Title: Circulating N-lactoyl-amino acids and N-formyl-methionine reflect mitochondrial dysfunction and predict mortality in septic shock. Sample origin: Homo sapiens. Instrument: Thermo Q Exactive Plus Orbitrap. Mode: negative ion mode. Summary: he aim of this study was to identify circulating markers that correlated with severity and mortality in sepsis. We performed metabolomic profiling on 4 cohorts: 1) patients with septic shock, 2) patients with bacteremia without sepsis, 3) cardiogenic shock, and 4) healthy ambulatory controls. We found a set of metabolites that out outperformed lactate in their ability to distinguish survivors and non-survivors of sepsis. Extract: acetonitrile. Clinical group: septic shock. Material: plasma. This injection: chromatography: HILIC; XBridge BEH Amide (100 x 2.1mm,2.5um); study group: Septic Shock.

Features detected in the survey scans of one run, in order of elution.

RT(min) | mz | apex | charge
2.92 | 230.064 | 6.5e4 | -
2.92 | 370.136 | 6.5e4 | -
2.92 | 300.039 | 6.3e4 | -
2.92 | 86.970 | 3.6e4 | -
2.92 | 574.279 | 3.6e4 | -
2.92 | 257.101 | 3.5e4 | -
2.92 | 130.011 | 3.4e4 | -
2.92 | 140.035 | 3.2e4 | -
2.94 | 558.304 | 2.0e5 | 1
2.94 | 84.009 | 1.7e5 | -
2.94 | 200.017 | 1.6e5 | -
2.94 | 172.022 | 1.4e5 | -
2.94 | 227.054 | 1.2e5 | -
2.94 | 447.985 | 1.1e5 | 1
2.94 | 229.002 | 7.7e4 | -
2.94 | 309.102 | 7.6e4 | -
2.94 | 203.027 | 6.5e4 | -
2.94 | 489.480 | 6.1e4 | -
2.94 | 119.068 | 4.8e4 | -
2.94 | 110.036 | 4.7e4 | -
2.94 | 107.050 | 2.8e4 | -
2.96 | 548.232 | 5.2e5 | -
2.96 | 117.059 | 3.7e5 | -
2.96 | 128.035 | 2.1e5 | -
2.96 | 125.024 | 1.9e5 | -
2.96 | 199.059 | 1.8e5 | -
2.96 | 561.316 | 1.3e5 | 1
2.96 | 576.340 | 9.8e4 | -
2.96 | 90.022 | 9.1e4 | -
2.96 | 477.214 | 8.5e4 | -
2.96 | 534.327 | 7.2e4 | -
2.96 | 191.108 | 4.9e4 | -
2.96 | 449.626 | 4.0e4 | -
2.96 | 298.120 | 3.1e4 | -
2.96 | 155.007 | 2.9e4 | -
2.96 | 337.168 | 2.7e4 | -
2.98 | 151.061 | 6.5e5 | 1
2.98 | 356.176 | 3.0e5 | 1
2.98 | 74.025 | 9.9e4 | -
2.98 | 448.377 | 5.6e4 | -
